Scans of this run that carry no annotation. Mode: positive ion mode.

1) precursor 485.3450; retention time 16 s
142.0850 0.18, 170.0308 0.14, 185.9597 0.12, 192.0129 0.25
196.8768 0.26, 201.9339 0.32, 207.9901 0.19, 212.8524 0.26
357.2492 0.15, 485.3448 1.00

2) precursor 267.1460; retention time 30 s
70.0656 0.04, 84.0814 0.04, 110.0710 0.13, 112.0869 0.03
119.0358 0.02, 120.0808 0.13, 130.0873 0.02, 137.0454 1.00
138.0481 0.03, 147.1135 0.02

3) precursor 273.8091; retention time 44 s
86.0973 0.11, 93.0436 0.06, 110.0708 1.00, 120.0558 0.05
176.0792 0.08, 178.1331 0.08, 181.1077 0.07, 221.1016 0.15
251.1499 0.05, 253.0936 0.06

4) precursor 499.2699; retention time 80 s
129.1003 0.43, 141.1015 0.29, 159.1127 1.00, 187.1075 0.57
244.1284 0.84, 322.1744 0.22, 370.6997 0.75, 371.2022 0.26
400.2200 0.38, 497.2722 0.32

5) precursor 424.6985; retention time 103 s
120.0803 1.00, 121.0837 0.09, 173.0556 0.06, 175.1184 0.10
191.1166 0.11, 255.1455 0.26, 272.1715 0.07, 288.0823 0.09
343.2085 0.16, 359.1198 0.03

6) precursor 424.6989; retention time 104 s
103.0540 0.05, 120.0804 1.00, 121.0835 0.09, 173.0559 0.07
175.1186 0.10, 191.1178 0.11, 255.1450 0.23, 272.1716 0.07
288.0825 0.09, 343.2097 0.17

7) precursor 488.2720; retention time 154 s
86.0959 0.14, 157.0970 1.00, 183.1493 0.33, 185.0914 0.86
191.1014 0.12, 211.1434 0.14, 280.1704 0.12, 298.1754 0.32
399.2255 0.11, 488.2711 0.12

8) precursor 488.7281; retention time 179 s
120.0805 1.00, 121.0839 0.10, 175.1189 0.11, 177.1023 0.16
255.1450 0.35, 272.1719 0.11, 276.1346 0.12, 288.0828 0.10
343.2090 0.30, 458.2360 0.17

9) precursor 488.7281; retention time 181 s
120.0803 1.00, 121.0836 0.10, 175.1185 0.10, 177.1017 0.14
255.1450 0.30, 272.1717 0.09, 276.1341 0.06, 288.0828 0.10
343.2086 0.23, 458.2357 0.13

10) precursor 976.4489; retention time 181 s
175.1183 0.01, 255.1458 0.02, 272.1717 0.02, 276.1357 0.01
343.2090 0.09, 344.2112 0.01, 458.2361 0.04, 459.2381 0.01
634.2444 0.01, 976.4483 1.00

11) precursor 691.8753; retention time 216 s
157.0955 0.62, 185.0909 1.00, 266.1474 0.26, 284.1592 0.27
286.1381 0.36, 385.2061 0.33, 430.2630 0.87, 549.3085 0.35
549.8105 0.28, 691.8761 0.59

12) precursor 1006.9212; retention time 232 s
360.1026 0.35, 388.0965 0.72, 517.1401 0.69, 600.1763 0.33
618.1849 0.42, 683.2130 0.49, 701.2238 0.67, 772.2603 0.95
773.2648 0.37, 1006.9200 1.00

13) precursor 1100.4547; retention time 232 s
245.0759 0.21, 388.0970 0.36, 402.1120 0.19, 517.1368 0.39
600.1747 0.19, 618.1864 0.26, 683.2114 0.28, 701.2209 0.37
772.2587 0.58, 1100.4535 1.00

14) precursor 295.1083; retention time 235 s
85.0100 0.31, 102.0358 0.40, 110.0701 0.05, 120.0790 1.00
130.0631 0.07, 146.0942 0.24, 166.0844 0.11, 172.0724 0.07
192.1008 0.15, 206.0603 0.12

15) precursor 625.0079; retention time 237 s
393.9668 0.02, 455.9824 0.02, 475.9878 0.03, 477.9844 0.04
540.0013 0.11, 558.0106 0.04, 622.0228 1.00, 623.0258 0.18

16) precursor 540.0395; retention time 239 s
120.0801 1.00, 121.0830 0.10, 177.1011 0.16, 237.1340 0.07
255.1448 0.09, 272.1710 0.07, 288.0820 0.07, 308.1708 0.08
441.2684 0.08, 468.2671 0.06

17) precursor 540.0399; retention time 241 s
120.0801 1.00, 121.0836 0.10, 177.1018 0.15, 185.0927 0.05
237.1344 0.08, 255.1441 0.08, 272.1704 0.07, 288.0820 0.06
308.1711 0.08, 441.2691 0.06

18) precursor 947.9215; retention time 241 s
388.0980 0.64, 517.1401 0.62, 600.1777 0.30, 618.1872 0.39
683.2142 0.62, 701.2246 0.66, 772.2618 1.00, 773.2652 0.35
892.4183 0.86, 893.4202 0.36

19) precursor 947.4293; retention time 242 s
388.1016 0.80, 517.1449 0.70, 600.1832 0.35, 618.1936 0.41
683.2202 0.68, 701.2310 0.70, 772.2688 1.00, 773.2712 0.38
892.4257 0.85, 893.4283 0.39

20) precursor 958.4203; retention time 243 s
245.0783 0.63, 402.1169 0.80, 531.1612 0.65, 632.2087 0.41
697.2360 0.63, 715.2466 0.66, 786.2841 1.00, 787.2862 0.50
892.4251 0.86, 893.4272 0.52

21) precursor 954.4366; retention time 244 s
245.0780 0.63, 287.0891 0.39, 402.1172 0.87, 531.1603 0.68
632.2085 0.41, 697.2354 0.67, 715.2458 0.70, 786.2838 1.00
892.4252 0.92, 893.4262 0.44

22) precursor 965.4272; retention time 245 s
147.1127 0.11, 245.0780 0.12, 246.1831 0.10, 287.0887 0.09
402.1170 0.15, 531.1601 0.10, 649.6099 0.10, 786.2837 0.12
892.4205 0.09, 965.4269 1.00

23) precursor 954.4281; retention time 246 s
245.0752 0.58, 287.0858 0.38, 402.1129 0.75, 531.1561 0.67
632.2018 0.52, 697.2302 0.56, 715.2391 0.69, 786.2769 1.00
892.4194 0.62, 893.4136 0.42

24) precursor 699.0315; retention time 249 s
136.0761 0.15, 213.0883 0.09, 223.1090 1.00, 224.1117 0.16
251.1040 0.45, 252.1069 0.09, 380.1488 0.33, 398.1691 0.15
695.3881 0.17, 695.8889 0.13

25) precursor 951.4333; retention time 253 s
245.0778 0.58, 343.2101 0.55, 388.1009 0.79, 517.1434 0.63
683.2189 0.52, 701.2307 0.56, 772.2670 0.76, 925.4322 1.00
925.9332 0.97, 926.4349 0.52

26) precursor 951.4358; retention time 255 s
158.0452 0.70, 245.0783 1.00, 388.1024 0.70, 402.1172 0.90
531.1616 0.63, 715.2465 0.54, 772.2702 0.57, 786.2844 0.76
925.4344 0.78, 925.9373 0.60

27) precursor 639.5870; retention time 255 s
84.0814 0.17, 120.0813 0.56, 129.1027 1.00, 186.1251 0.12
218.1510 0.33, 221.1298 0.85, 222.1331 0.13, 249.1248 0.25
272.1629 0.11, 588.3747 0.12

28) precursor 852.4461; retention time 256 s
84.0815 0.11, 129.1029 0.90, 157.1344 0.14, 218.1511 0.46
221.1301 0.51, 242.1884 0.15, 249.1241 0.41, 362.2104 0.11
561.3440 0.11, 852.4449 1.00

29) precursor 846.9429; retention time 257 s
84.0815 0.12, 86.0968 0.18, 120.0812 0.09, 129.1028 0.78
157.1342 0.60, 185.1296 0.34, 217.0840 0.15, 218.1513 0.37
317.2206 0.09, 846.9434 1.00

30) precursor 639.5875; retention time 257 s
84.0814 0.14, 120.0814 0.55, 129.1025 1.00, 186.1240 0.11
218.1516 0.29, 221.1298 0.85, 222.1329 0.11, 242.1878 0.10
249.1245 0.21, 588.3774 0.10

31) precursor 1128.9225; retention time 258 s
129.1029 0.18, 157.1348 0.11, 185.1294 0.10, 218.1519 0.26
228.1718 0.05, 317.2192 0.09, 401.2068 0.05, 1068.5397 0.04
1122.9161 0.04, 1128.9207 1.00

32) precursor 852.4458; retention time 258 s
84.0818 0.22, 86.0967 0.14, 120.0816 0.15, 129.1027 1.00
157.1337 0.42, 185.1298 0.22, 218.1509 0.50, 221.1293 0.32
249.1253 0.34, 852.4453 0.63

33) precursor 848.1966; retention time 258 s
86.0971 0.22, 120.0811 0.12, 129.1027 1.00, 157.1346 0.77
185.1297 0.44, 186.1274 0.12, 217.0839 0.17, 218.1513 0.49
288.1223 0.11, 846.6931 0.77

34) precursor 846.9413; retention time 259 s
84.0816 0.18, 86.0968 0.26, 120.0813 0.13, 129.1026 1.00
157.1338 0.74, 185.1292 0.43, 217.0827 0.16, 218.1515 0.43
288.1228 0.15, 846.9417 0.73

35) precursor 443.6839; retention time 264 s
250.1081 0.29, 259.1117 0.31, 263.1129 0.18, 306.1458 1.00
328.6578 0.15, 341.6641 0.64, 342.1669 0.44, 377.6598 0.18
386.1763 0.20, 443.6865 0.19

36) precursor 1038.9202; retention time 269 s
272.0842 0.36, 401.1256 0.79, 451.2618 0.42, 532.1661 0.23
564.3441 0.21, 635.3824 0.17, 803.4680 0.24, 860.4879 0.42
1007.5590 0.17, 1038.9194 1.00

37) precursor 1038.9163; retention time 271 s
175.1151 0.24, 187.0703 0.25, 272.0850 0.44, 401.1255 0.96
451.2607 0.54, 564.3458 0.23, 803.4686 0.33, 860.4862 0.47
973.8912 0.28, 1038.9169 1.00

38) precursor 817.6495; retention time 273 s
86.0948 0.32, 120.0779 0.45, 129.0988 0.84, 157.1301 1.00
185.1243 0.60, 186.1231 0.18, 217.0775 0.19, 218.1452 0.53
288.1131 0.15, 317.2119 0.18

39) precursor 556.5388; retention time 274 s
84.0792 0.27, 86.0944 0.17, 104.0504 0.33, 120.0777 0.29
129.0991 1.00, 130.0835 0.15, 136.0720 0.18, 147.1090 0.20
201.1191 0.18, 244.0871 0.22

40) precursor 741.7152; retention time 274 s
104.0502 0.49, 120.0776 0.24, 129.0989 0.84, 147.1089 0.26
157.1286 0.20, 243.0736 0.24, 244.0867 0.30, 375.1255 0.23
504.1657 0.24, 741.7142 1.00

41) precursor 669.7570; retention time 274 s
86.0949 0.29, 120.0780 0.30, 129.0993 0.28, 132.0986 0.33
187.0672 0.43, 215.0615 0.85, 226.1126 0.29, 272.0817 1.00
302.0894 0.25, 401.1213 0.90

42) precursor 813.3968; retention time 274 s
86.0945 0.34, 120.0779 0.52, 129.0990 0.95, 157.1298 1.00
185.1246 0.63, 191.1135 0.18, 218.1449 0.62, 219.1079 0.22
228.1660 0.17, 317.2111 0.19

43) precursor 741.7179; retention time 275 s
86.0945 0.55, 104.0511 0.20, 120.0785 0.46, 129.0990 1.00
136.0732 0.21, 147.1099 0.29, 157.1302 0.43, 185.1248 0.31
244.0880 0.19, 741.7180 0.48

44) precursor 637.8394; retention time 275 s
84.0781 0.19, 86.0945 0.42, 110.0688 0.25, 120.0784 0.62
129.0988 1.00, 136.0722 0.32, 155.1145 0.18, 197.1252 0.33
235.1147 0.26, 469.2099 0.26

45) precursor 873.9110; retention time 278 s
120.0792 0.79, 230.0751 0.22, 261.1212 1.00, 262.1234 0.25
276.1338 0.24, 332.1583 0.64, 389.1803 0.89, 390.1834 0.23
416.1391 0.24, 488.2465 0.27

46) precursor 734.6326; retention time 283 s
86.0972 0.37, 120.0812 0.21, 157.1343 1.00, 185.1295 0.48
201.1046 0.21, 228.1353 0.29, 229.0997 0.34, 260.1983 0.29
342.1839 0.25, 488.2934 0.60

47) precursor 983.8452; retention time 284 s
86.0971 0.19, 157.1339 0.36, 185.1295 0.49, 228.1346 0.16
229.0967 0.18, 298.2140 0.17, 342.1824 0.19, 488.2933 0.51
526.3002 0.19, 983.8444 1.00

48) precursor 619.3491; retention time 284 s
120.0813 0.83, 261.1248 1.00, 262.1278 0.17, 276.1364 0.26
332.1623 0.83, 333.1659 0.16, 389.1848 0.64, 390.1872 0.17
540.0093 0.40, 558.0198 0.14

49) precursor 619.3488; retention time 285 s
120.0813 0.53, 261.1247 0.63, 276.1358 0.18, 332.1624 0.50
389.1842 0.38, 455.9887 0.18, 475.9960 0.17, 477.9915 0.38
540.0085 1.00, 558.0190 0.36

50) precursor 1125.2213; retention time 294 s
120.0809 0.24, 261.1234 0.43, 276.1353 0.13, 332.1624 0.42
389.1831 1.00, 390.1854 0.21, 488.2497 0.39, 489.2545 0.12
601.3394 0.12, 1125.2195 0.12

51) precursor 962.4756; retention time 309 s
120.0805 0.29, 261.1231 0.36, 332.1593 0.53, 389.1816 1.00
390.1837 0.21, 436.1847 0.11, 488.2497 0.44, 489.2544 0.14
601.3322 0.11, 792.3903 0.12

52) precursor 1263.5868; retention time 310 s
120.0796 0.13, 261.1224 0.30, 332.1602 0.34, 333.1628 0.07
389.1815 1.00, 390.1851 0.21, 502.2653 0.45, 503.2683 0.13
615.3491 0.12, 1263.5857 0.11

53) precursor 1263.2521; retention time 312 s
120.0791 0.78, 332.1600 0.32, 334.1375 0.33, 362.1346 0.68
389.1806 1.00, 445.1709 0.55, 459.2529 0.39, 463.1825 0.87
502.2643 0.43, 516.2068 0.55

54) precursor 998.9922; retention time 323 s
120.0800 0.07, 129.1013 0.13, 389.1811 0.07, 464.2809 1.00
465.2850 0.27, 482.2903 0.25, 483.2943 0.07, 500.3023 0.25
501.3058 0.06, 998.9911 0.09

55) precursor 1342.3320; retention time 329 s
120.0796 0.11, 261.1219 0.24, 332.1593 0.32, 389.1805 1.00
390.1835 0.22, 502.2640 0.56, 503.2664 0.15, 615.3478 0.20
858.4315 0.12, 1342.3324 0.58

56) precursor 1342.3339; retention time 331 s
120.0800 0.11, 261.1219 0.25, 332.1593 0.37, 389.1806 1.00
390.1839 0.24, 502.2637 0.51, 503.2662 0.14, 615.3468 0.16
858.4344 0.09, 1342.3311 0.26

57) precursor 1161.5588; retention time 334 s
120.0796 0.16, 261.1217 0.30, 276.1327 0.08, 332.1586 0.43
333.1617 0.08, 389.1800 1.00, 390.1828 0.21, 502.2631 0.42
503.2659 0.11, 615.3472 0.13

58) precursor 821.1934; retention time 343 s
86.0963 0.02, 120.0797 0.05, 129.1010 0.05, 337.2509 0.04
355.2617 1.00, 356.2646 0.37, 357.2674 0.06, 373.2723 0.57
374.2748 0.26, 375.2783 0.04

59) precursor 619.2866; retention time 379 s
331.9527 0.09, 393.9693 0.20, 413.9748 0.09, 415.9706 0.14
455.9840 0.18, 475.9924 0.17, 477.9883 0.39, 540.0042 1.00
541.0060 0.07, 558.0153 0.33

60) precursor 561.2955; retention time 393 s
86.0956 0.04, 104.1063 0.22, 131.0825 0.03, 146.9793 0.14
184.0697 0.04, 341.1802 0.04, 359.2556 0.05, 477.1653 0.04
505.2290 1.00, 506.2335 0.16

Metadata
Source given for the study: food metagenome
MS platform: maXis
Preparation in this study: Global FoodOmics ethanol extraction; C18 reversed-phase UHPLC; Bruker maXis Impact QTOF, positive polarity data-dependent LC-MS/MS.
Run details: setting: food; food type: Catfish_cooked_NS_as_to_cooking_method; material: african catfish; extract: ethanol; method: C18 RP-UHPLC, positive mode, Bruker maXis Impact
Dataset: GFOP - Food subset - Ion Identity Networking
